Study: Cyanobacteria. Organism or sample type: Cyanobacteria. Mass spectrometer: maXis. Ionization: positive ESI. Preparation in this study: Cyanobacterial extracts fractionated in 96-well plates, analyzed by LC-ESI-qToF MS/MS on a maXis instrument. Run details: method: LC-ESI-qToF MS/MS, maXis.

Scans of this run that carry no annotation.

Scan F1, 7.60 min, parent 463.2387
49.9747 111, 143.0858 107, 149.0909 115
167.1089 102, 180.0769 102, 204.0973 96
207.0280 152, 214.1223 164, 221.1457 107
234.1095 128, 251.1619 175, 254.1198 98
273.1765 139, 274.1914 105, 291.1945 126
296.1576 384, 323.1487 107, 335.1802 96
361.2370 100, 391.2787 203, 392.2831 186
395.2715 113, 418.2075 117, 421.1187 100
427.2562 260, 429.2584 235, 461.2864 149
463.2333 999

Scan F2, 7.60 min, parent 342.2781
111.0738 75, 137.0652 67, 179.1806 57
181.0665 60, 183.1238 69, 196.1116 242
199.0336 54, 202.0863 76, 208.2124 63
211.1087 59, 234.9568 59, 253.2192 59
260.0733 63, 267.1578 72, 269.1851 75
273.1812 171, 275.1513 67, 281.1895 69
284.1569 68, 292.1853 68, 301.1393 57
303.1874 63, 307.2209 60, 325.1339 56
325.2416 57, 340.1810 57, 340.2541 64
342.2751 999

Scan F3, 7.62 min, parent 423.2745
137.0568 354, 153.0502 121, 196.0693 298
209.0769 255, 223.0937 115, 232.2100 95
243.0397 78, 251.1174 84, 251.2404 89
280.1629 165, 281.1622 106, 281.2444 176
295.1509 135, 299.1513 134, 309.1729 155
312.1514 174, 317.1795 112, 320.1631 101
321.1946 103, 323.1845 87, 347.0904 79
349.1932 165, 387.1482 79, 405.2647 135
407.2820 89, 421.2193 107, 421.2591 149
423.2714 999

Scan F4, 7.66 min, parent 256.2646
108.0882 88, 128.0583 62, 133.0889 75
158.0799 62, 180.1384 75, 186.1827 141
189.1711 83, 195.0831 62, 208.2096 72
210.0517 69, 213.1612 87, 214.1200 366
215.1184 65, 216.0974 75, 216.1267 72
231.1376 85, 251.9697 64, 254.2354 80
256.2607 999

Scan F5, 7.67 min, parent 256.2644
93.0720 30, 157.1179 22, 174.8984 25
187.1480 22, 188.1514 27, 189.1574 22
195.9067 24, 205.0994 25, 214.1180 164
215.1176 41, 215.2059 29, 237.8733 24
254.2559 29, 256.2619 999

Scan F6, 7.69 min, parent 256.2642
69.9366 16, 107.0889 18, 129.9798 17
144.1328 15, 149.1288 16, 158.0873 23
177.9012 14, 188.9684 18, 189.0012 22
200.2343 17, 207.0650 25, 207.1911 22
208.1720 19, 213.1435 19, 214.1173 124
214.1676 23, 215.1213 42, 215.8808 18
216.9465 15, 232.1400 20, 236.1449 18
237.1737 22, 238.1279 21, 239.2534 15
241.1443 22, 247.1150 15, 251.7136 19
256.2612 999

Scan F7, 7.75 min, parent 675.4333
131.0715 219, 151.0750 143, 161.1301 205
200.7842 150, 206.0728 174, 214.0602 191
232.0404 146, 243.1765 157, 247.0936 153
250.1188 209, 343.2245 146, 353.1612 143
365.0682 143, 366.1985 185, 418.3260 205
425.1231 146, 443.2332 146, 476.2762 289
477.2708 188, 548.3243 146, 549.3548 157
559.3456 181, 562.3387 146, 589.3426 171
616.4083 167, 662.4625 160, 673.3697 160
675.4304 999

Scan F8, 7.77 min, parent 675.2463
107.0829 34, 228.1307 35, 231.1740 36
240.1319 41, 241.0365 34, 244.1520 41
251.1302 36, 257.1044 38, 303.1679 34
305.2532 40, 319.1968 33, 338.9478 35
353.2321 35, 367.2723 38, 403.2634 34
476.2797 44, 492.7529 34, 520.5306 41
539.0425 37, 562.3479 33, 577.2523 37
586.2960 33, 589.3694 49, 590.1722 36
607.1649 53, 671.4008 41, 673.3925 46
675.2415 999

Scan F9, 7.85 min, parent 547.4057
161.1353 67, 207.0970 94, 219.2015 64
224.1144 97, 238.2299 79, 255.2252 79
275.1947 79, 288.1715 70, 291.1830 67
293.1766 999, 294.1801 162, 294.2170 76
303.1360 61, 311.1866 613, 312.1922 104
329.1872 80, 330.2073 61, 339.1974 95
356.2840 62, 362.2673 61, 380.1396 70
459.3123 88, 495.3547 70, 505.2198 79
545.3077 82, 545.3599 97, 545.3971 65
547.4006 276

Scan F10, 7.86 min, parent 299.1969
108.0817 39, 111.0802 34, 121.0990 34
123.8922 37, 135.1172 31, 138.1360 35
149.1315 34, 150.1516 32, 152.1189 34
154.1297 34, 157.1205 32, 174.1098 34
181.1615 36, 195.2110 35, 211.1956 32
219.2069 69, 220.2090 42, 223.0874 32
237.2173 63, 238.2236 82, 238.9121 31
239.2013 33, 253.9864 38, 296.2956 40
297.1588 38, 297.2407 57, 297.2943 117
299.1943 999

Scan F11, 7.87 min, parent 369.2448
107.0870 78, 117.0680 105, 149.1096 112
165.9687 86, 169.0650 91, 173.0975 68
177.0318 77, 205.1566 70, 207.0711 77
209.0261 68, 237.1097 71, 238.0607 66
249.0559 71, 249.1785 66, 259.1222 73
268.2131 82, 279.0976 70, 284.0639 125
290.2088 78, 299.1954 264, 300.1870 84
301.2118 84, 302.2225 73, 303.2154 77
321.2020 66, 331.1624 125, 350.2785 70
369.2421 999

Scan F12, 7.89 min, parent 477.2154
97.0696 66, 127.0153 66, 133.1004 64
173.1236 105, 192.1364 67, 196.0990 77
226.2256 69, 251.1521 72, 263.1649 72
265.1836 91, 270.9809 71, 282.0880 79
293.2000 79, 308.3243 79, 321.2303 66
323.2383 64, 340.6574 64, 347.3463 81
352.2563 69, 353.2074 92, 397.3180 69
411.2441 76, 421.1351 71, 430.9990 79
460.2761 71, 464.1100 77, 468.2743 67
477.2128 999

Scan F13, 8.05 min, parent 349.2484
105.0680 52, 107.0810 58, 109.1006 58
115.0974 64, 122.1066 52, 147.1138 54
176.1566 60, 177.1618 87, 184.1761 56
195.1223 56, 212.1950 59, 214.1157 48
215.1333 48, 217.1231 72, 218.1713 56
239.1155 61, 257.1143 48, 266.2092 49
277.0899 51, 300.2735 52, 306.2803 50
307.2563 53, 318.1633 57, 329.1340 49
330.2616 49, 332.1741 54, 346.3498 51
349.2443 999

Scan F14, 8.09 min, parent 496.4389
98.0586 79, 110.0631 129, 142.0831 87
151.1093 87, 190.1637 81, 192.1422 91
196.0687 133, 199.0733 105, 209.1299 77
214.1215 101, 225.1227 85, 244.0061 99
252.0143 101, 271.3234 89, 281.1627 77
288.9221 83, 293.2584 79, 296.1285 77
343.1938 87, 417.1463 97, 453.4743 97
465.2134 87, 477.3316 89, 480.3948 89
481.3900 81, 494.2877 93, 494.5634 882
496.4343 999

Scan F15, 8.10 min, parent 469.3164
97.0971 22, 137.1329 24, 151.1165 21
165.0954 24, 200.9569 20, 204.1031 22
214.1184 22, 225.9444 20, 229.2021 24
242.9158 24, 259.2023 21, 265.9605 20
277.2585 21, 297.1600 22, 309.1323 24
311.1829 22, 346.6902 21, 355.1800 23
373.1929 21, 399.2486 20, 427.3008 22
428.1364 25, 452.2286 29, 452.3429 21
466.5318 224, 467.2959 21, 467.5366 199
469.3111 999

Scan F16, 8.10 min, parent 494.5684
121.0640 93, 133.0995 87, 135.1126 87
161.0941 95, 162.1295 105, 163.1270 105
173.0896 85, 191.1198 101, 196.0657 91
211.1291 95, 215.1156 89, 226.9460 87
228.1096 81, 231.1861 101, 271.3121 91
293.1968 89, 298.0940 91, 321.0237 107
322.3123 87, 324.3307 89, 336.2125 113
359.1785 83, 395.7289 103, 429.2655 93
433.2293 93, 441.1905 95, 491.3357 111
494.5628 999

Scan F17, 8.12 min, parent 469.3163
121.1033 15, 149.1337 13, 185.1385 15
189.1245 14, 189.1682 19, 195.0607 16
219.1391 15, 237.1922 17, 243.2879 15
251.1330 14, 266.9691 14, 274.2637 15
292.2090 18, 301.0528 14, 311.1228 13
330.1125 15, 356.8395 14, 393.8974 14
396.7427 14, 397.0837 15, 404.2908 14
410.8928 16, 415.9960 15, 417.7678 13
437.1941 16, 466.5330 293, 467.5343 174
469.3115 999

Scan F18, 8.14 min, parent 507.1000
162.0533 61, 197.1259 62, 243.1203 63
285.0944 117, 312.1734 70, 341.2010 62
345.1610 65, 356.1833 63, 361.1868 88
397.1649 187, 399.1615 156, 415.1440 62
420.4122 65, 431.1351 63, 433.1412 556
434.1429 100, 434.2941 71, 435.1370 999
436.1468 158, 437.1331 263, 454.3426 62
469.1204 426, 470.1220 108, 471.1169 406
472.1251 160, 473.1164 201, 475.1183 93
507.1045 104

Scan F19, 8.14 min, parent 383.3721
112.0766 173, 130.0853 305, 149.0924 187
174.9905 198, 185.2008 206, 189.0724 191
192.1364 647, 201.0322 140, 204.1797 147
225.1043 140, 239.1796 143, 241.1907 162
289.2057 176, 291.1586 209, 306.2935 202
307.1545 136, 314.1458 147, 330.3259 180
337.9844 143, 340.2238 147, 341.1937 136
342.2202 176, 367.3620 209, 367.4521 158
381.1989 140, 381.2600 158, 381.2930 162
383.3683 999

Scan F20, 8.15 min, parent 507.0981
123.0231 43, 259.1061 41, 294.1176 40
355.2024 40, 360.1754 56, 361.1867 66
397.1603 244, 399.1651 62, 433.1409 891
433.2872 45, 434.1487 231, 435.1386 999
435.1911 62, 436.1426 240, 437.1369 221
438.1413 65, 469.1166 610, 470.1226 185
471.1162 751, 472.1185 235, 473.1141 285
473.6996 41, 474.1199 72, 475.1288 61
504.3408 54, 505.0241 46, 505.0960 43
505.3111 46

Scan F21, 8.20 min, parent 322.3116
97.0971 20, 103.0760 22, 105.0696 20
123.1134 25, 147.1126 29, 151.1475 27
161.1286 29, 179.1393 23, 184.1682 43
185.1782 25, 193.1575 31, 198.1847 25
210.1842 30, 212.1998 43, 217.1918 29
223.1023 19, 240.2275 25, 243.2248 25
264.2414 18, 271.2014 21, 280.2226 20
281.1757 42, 289.2195 36, 293.1627 20
299.1899 22, 317.2028 23, 319.1959 28
322.3084 999

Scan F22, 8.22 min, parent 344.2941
105.0671 520, 165.1211 375, 171.1184 478
187.0557 406, 199.1434 458, 204.0549 406
244.1270 645, 264.1316 406, 282.1853 375
297.2528 416, 303.2232 541, 306.2766 406
323.9368 614, 324.3270 510, 324.3704 531
327.1976 364, 342.1693 395, 342.2687 406
342.3411 999

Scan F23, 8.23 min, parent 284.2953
97.9738 58, 131.1285 47, 146.0968 66
150.0956 56, 155.1063 53, 165.1571 47
188.0670 62, 196.9782 53, 197.1067 50
209.2363 67, 211.0367 45, 225.2215 110
228.2286 145, 243.2305 153, 245.2263 57
252.9029 60, 267.1679 54, 284.2922 999

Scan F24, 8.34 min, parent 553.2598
120.0914 99, 140.0853 72, 173.0582 62
203.1034 67, 217.1931 72, 245.1481 88
287.1044 67, 299.1937 405, 301.1710 64
319.2041 112, 321.1555 67, 337.2094 65
338.1970 62, 361.2447 71, 363.2676 70
365.3099 62, 414.3418 71, 418.9325 62
419.1769 123, 433.3700 68, 460.2933 67
466.2136 67, 476.2849 97, 550.2553 107
550.3724 80, 551.0818 71, 551.3480 235
553.2535 999

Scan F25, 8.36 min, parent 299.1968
94.0828 73, 108.0742 54, 109.0920 78
124.1137 61, 136.1184 61, 154.1433 64
179.1406 96, 184.8922 54, 194.1583 71
205.1079 71, 217.1901 81, 220.2138 62
238.2233 57, 239.2197 67, 240.0577 67
240.2366 71, 255.8770 59, 257.2527 65
258.2832 71, 258.9169 65, 259.9203 62
283.1854 73, 297.0980 56, 297.2043 61
297.2455 149, 299.1946 999

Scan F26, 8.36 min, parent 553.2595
151.1091 71, 173.0712 53, 187.0745 75
207.0909 76, 211.0653 59, 219.2158 57
235.2009 54, 259.0867 63, 285.1112 62
297.1735 60, 299.1952 134, 300.1959 115
350.1636 59, 364.3128 129, 365.3073 66
383.2224 71, 394.2491 59, 419.2337 93
433.0880 51, 457.8239 54, 472.9026 51
487.1003 68, 508.1578 57, 550.2411 87
551.2734 72, 551.3146 59, 551.3500 219
553.2529 999

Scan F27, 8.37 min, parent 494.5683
147.0628 127, 147.1146 87, 157.0954 79
167.0703 81, 177.1615 93, 179.1432 93
230.1551 87, 235.1276 77, 236.1297 89
242.0725 106, 254.1416 79, 266.1502 79
292.9648 104, 330.6878 91, 352.3047 85
353.2131 98, 371.1662 91, 394.0436 89
408.2143 91, 429.3023 102, 452.3848 133
459.2005 77, 465.3671 81, 475.2297 85
476.2933 100, 477.3118 93, 492.5139 81
494.5631 999

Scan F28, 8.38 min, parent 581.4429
101.0131 92, 123.1157 64, 139.1163 81
226.9416 75, 242.1252 82, 242.9280 72
255.1707 64, 267.0439 71, 278.8480 56
311.2915 77, 313.2329 58, 328.2240 110
331.1223 87, 331.2237 69, 338.1309 65
342.9091 61, 347.2312 66, 420.6898 64
460.9252 64, 473.3008 58, 479.2473 58
495.3228 68, 513.2990 56, 514.3412 59
563.4343 65, 579.3452 82, 579.4432 133
581.4360 999

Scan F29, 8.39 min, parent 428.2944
117.0680 68, 136.0790 79, 158.9586 95
190.0701 78, 226.9494 112, 228.1968 74
259.1189 74, 301.2603 97, 311.3163 78
316.8542 66, 321.1663 72, 325.2095 66
326.2404 68, 327.1938 81, 354.2793 136
387.2385 79, 393.3011 129, 397.8698 115
413.2527 81, 426.2977 68, 426.3879 66
428.2898 999

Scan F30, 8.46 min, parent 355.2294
117.0959 35, 119.0792 31, 121.0639 30
156.1066 29, 161.1273 31, 220.9301 40
226.9656 30, 235.2100 31, 253.2128 38
254.8687 41, 275.1776 33, 276.1194 46
286.1035 50, 287.1180 43, 293.2817 31
294.1891 46, 294.2437 41, 294.8961 31
307.1441 28, 311.1264 35, 313.8743 31
317.0488 31, 330.3115 30, 331.1042 35
331.3022 35, 341.2048 29, 353.2655 440
355.2257 999

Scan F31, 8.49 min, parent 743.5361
147.1161 32, 214.1417 32, 263.1264 37
269.1560 40, 273.0821 49, 311.0952 56
319.2547 34, 319.3036 32, 327.2119 39
336.9136 37, 362.9290 47, 363.2337 33
383.2571 999, 384.2584 392, 385.2573 106
386.2601 33, 413.2731 39, 421.1109 35
434.3279 33, 484.7755 40, 533.3646 33
545.7825 33, 550.6244 37, 575.4694 35
604.8015 36, 711.5980 42, 727.8730 33
740.4564 37

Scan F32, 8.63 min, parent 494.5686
111.1160 33, 111.9210 42, 157.1382 35
173.0113 32, 205.1140 40, 220.9287 32
226.1392 38, 226.9507 53, 243.0091 37
246.1124 35, 267.1778 42, 289.9074 33
294.9446 37, 319.1936 33, 322.3162 41
338.1974 33, 366.2483 42, 406.1708 38
418.2896 46, 423.3116 46, 424.3113 34
438.3445 35, 453.0760 32, 463.2794 41
479.3615 33, 491.3055 49, 492.2998 40
494.5645 999

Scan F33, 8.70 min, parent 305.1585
109.0984 87, 163.0254 75, 177.1537 57
179.1008 55, 183.0620 71, 193.1172 63
197.0899 79, 198.0747 70, 200.8237 71
221.9474 55, 231.1408 65, 240.1320 71
282.1083 65, 282.1785 63, 285.2191 71
290.1885 63, 303.0838 71, 303.1115 57
303.1422 52, 303.1739 65, 303.2298 55
305.1566 999

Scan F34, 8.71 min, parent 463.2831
149.0878 676, 157.0108 676, 195.1360 584
222.1787 538, 255.1011 722, 294.1792 953
317.1130 661, 337.1621 738, 361.6839 999
394.2101 845, 396.2043 815, 443.1536 784
444.2478 553, 456.3820 599, 461.2014 477
461.2805 999, 461.3874 860, 461.6611 815

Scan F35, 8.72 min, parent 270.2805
105.0721 73, 109.1006 94, 158.9648 97
163.1451 56, 177.1221 70, 192.1325 76
199.9139 83, 232.1438 67, 270.2772 999

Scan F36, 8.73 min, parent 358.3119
94.9732 56, 97.1033 58, 103.0559 51
105.0677 197, 106.0721 56, 122.0925 75
123.1006 64, 190.0430 57, 220.9317 53
236.2343 52, 239.8794 57, 263.1009 48
275.2278 49, 276.2159 58, 277.2059 56
288.9323 81, 297.2188 71, 301.2228 45
311.0359 57, 311.2290 48, 316.9858 54
320.2889 53, 338.3463 47, 343.2122 51
355.2068 66, 356.2895 78, 356.3631 52
358.3076 999

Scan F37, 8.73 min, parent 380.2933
109.0673 59, 157.0609 42, 172.0623 40
180.8339 52, 181.1231 36, 203.1718 37
252.1788 45, 273.7044 36, 295.1941 61
295.2251 36, 295.3208 49, 296.1983 77
303.2401 45, 308.3249 41, 310.8288 38
313.1984 36, 317.2268 45, 318.2699 49
321.2238 41, 323.1786 32, 334.2014 47
337.3050 67, 338.3053 35, 363.2341 37
367.8576 49, 378.3087 43, 380.2907 999

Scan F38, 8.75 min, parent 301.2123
95.0829 94, 97.0972 104, 101.0533 87
104.0788 84, 108.0793 75, 114.1322 85
135.1128 63, 137.1308 82, 145.1002 87
156.1841 77, 157.1008 77, 159.1355 82
169.1041 99, 179.1783 65, 198.2318 66
211.0485 80, 220.2105 87, 239.2357 82
241.0832 77, 241.2470 72, 257.2431 534
258.2480 738, 259.2507 141, 281.0399 68
298.3076 63, 299.2296 72, 299.2915 90
301.2099 999

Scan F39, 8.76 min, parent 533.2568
207.1860 36, 219.1485 38, 235.1252 44
256.8687 44, 263.1752 44, 312.1708 37
368.8050 36, 385.1544 35, 388.6819 36
461.2254 39, 471.2488 39, 473.2318 44
475.2041 82, 477.2639 52, 486.2022 46
487.2406 73, 490.2358 77, 500.2213 70
501.2299 59, 502.2406 48, 505.2640 56
506.2655 44, 515.2406 352, 516.2452 265
517.2534 65, 518.2143 46, 531.3732 67
533.2535 999

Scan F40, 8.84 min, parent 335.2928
107.0809 71, 129.9846 66, 135.0017 56
155.0245 66, 167.0320 66, 189.0919 60
223.1470 63, 224.9912 59, 232.0738 53
251.0830 60, 267.0866 61, 269.2247 73
279.2341 61, 285.6833 69, 291.9747 71
293.2689 37, 294.2271 54, 295.1872 59
319.2112 73, 319.2859 63, 320.1721 53
324.2019 63, 330.9019 69, 331.6590 76
333.2050 60, 333.2704 53, 333.3346 66
335.2902 999

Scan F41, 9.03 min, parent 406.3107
97.9658 34, 180.0608 45, 181.1013 39
184.8898 27, 184.9896 42, 203.0721 43
205.1935 39, 214.1195 146, 216.0827 42
223.1199 42, 234.1551 33, 273.1706 34
275.2338 46, 308.3068 41, 329.2453 38
336.1538 56, 347.2906 44, 349.1997 36
359.2952 40, 359.8840 36, 367.2958 54
368.2904 37, 381.9922 38, 387.2187 39
389.2579 44, 404.3550 32, 404.7433 42
406.3072 999

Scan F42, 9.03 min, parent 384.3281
95.0816 128, 96.0876 74, 105.0674 257
109.1027 55, 119.0445 57, 122.0929 67
123.0981 62, 124.0849 80, 133.0820 55
135.1148 54, 190.1205 93, 192.1363 87
203.1855 51, 204.1342 70, 244.1736 71
260.1996 64, 272.1991 54, 283.1185 73
290.7954 60, 302.2490 61, 321.2516 61
328.2565 52, 337.8601 64, 369.3203 57
381.2962 89, 382.3680 109, 382.4395 95
384.3242 999

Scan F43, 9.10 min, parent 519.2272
98.0958 67, 151.0783 83, 152.0795 69
158.9668 67, 195.0996 71, 204.1058 75
211.9626 92, 226.9566 92, 228.0734 76
245.1885 87, 270.1394 82, 270.3063 80
308.1145 76, 321.2409 76, 349.1736 78
381.8715 83, 382.2917 98, 386.2557 82
397.2504 76, 403.0312 83, 451.1946 78
451.7966 71, 454.7671 83, 485.2790 78
504.3960 83, 517.3693 289, 517.5103 69
519.2216 999

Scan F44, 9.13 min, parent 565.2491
191.0868 38, 213.1874 42, 226.9504 100
233.1635 38, 294.8965 38, 362.9220 176
366.8958 38, 380.2013 38, 394.3246 48
420.2247 69, 430.9145 69, 432.9187 42
446.1837 39, 452.2212 38, 453.2256 51
463.1894 45, 464.2187 77, 476.9543 41
477.1803 56, 493.2571 81, 502.2219 38
503.2439 124, 521.2515 108, 522.2543 87
537.2461 39, 562.4076 42, 563.4179 50
565.2421 999

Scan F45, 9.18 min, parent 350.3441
133.0659 80, 156.1354 76, 157.0755 65
167.0833 81, 177.1218 89, 219.1952 70
240.2367 80, 245.2198 108, 263.2360 74
276.0931 90, 281.8942 65, 295.1561 80
302.2006 81, 350.3389 999

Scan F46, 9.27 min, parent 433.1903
127.1457 44, 133.1006 31, 157.1007 42
170.0526 38, 181.0820 86, 226.9500 103
227.9656 37, 289.2570 54, 294.9445 43
294.9685 40, 307.2175 81, 308.2365 37
309.9976 37, 311.2899 38, 320.8639 57
321.2429 34, 351.7004 36, 353.2112 79
361.1317 32, 389.2704 34, 392.1738 43
394.1313 38, 394.8389 33, 395.8916 51
415.2730 69, 431.1443 46, 431.2658 36
433.1870 999

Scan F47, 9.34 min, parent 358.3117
105.0667 108, 106.0700 68, 114.9821 76
122.0934 85, 149.0708 73, 199.0536 66
217.2051 63, 220.9316 133, 263.1395 81
270.8798 70, 275.2210 68, 288.9153 63
291.1490 75, 293.7324 75, 297.2975 68
315.8633 91, 316.1286 73, 316.3021 66
317.1876 66, 323.2566 76, 328.1020 86
328.1381 70, 328.2931 83, 341.2054 68
341.3084 86, 356.2572 123, 356.2834 118
358.3091 999

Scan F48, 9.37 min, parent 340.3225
131.0715 31, 133.0867 28, 141.0954 38
156.1391 36, 177.1298 32, 200.9704 31
216.9352 28, 235.1279 44, 238.2112 29
249.0779 30, 250.2510 31, 256.1065 42
265.2486 31, 272.8913 30, 295.0024 31
322.2337 35, 326.3160 29, 338.3440 77
340.3201 999

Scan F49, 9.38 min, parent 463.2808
125.0959 456, 149.0246 511, 165.0878 402
240.2677 684, 242.2802 999, 264.1638 456
271.0827 521, 272.2046 380, 291.2201 413
373.3939 424, 380.1159 402, 393.2128 315
395.2460 380, 460.3875 391, 461.2847 771
461.3250 467

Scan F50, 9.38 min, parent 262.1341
156.9883 648, 234.1249 404, 262.1338 999

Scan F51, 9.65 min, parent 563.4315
127.0335 61, 158.9620 83, 160.1186 61
226.9505 199, 235.2196 59, 276.2092 59
286.9530 70, 288.9208 122, 294.9333 134
311.2330 140, 312.2198 71, 328.1669 67
356.9191 67, 358.2590 94, 362.9289 150
427.3793 65, 430.9060 73, 483.3657 79
485.1527 59, 504.3700 68, 515.3401 61
522.3309 65, 545.4155 59, 547.3390 105
560.3404 82, 561.3144 68, 561.3843 248
563.4284 999
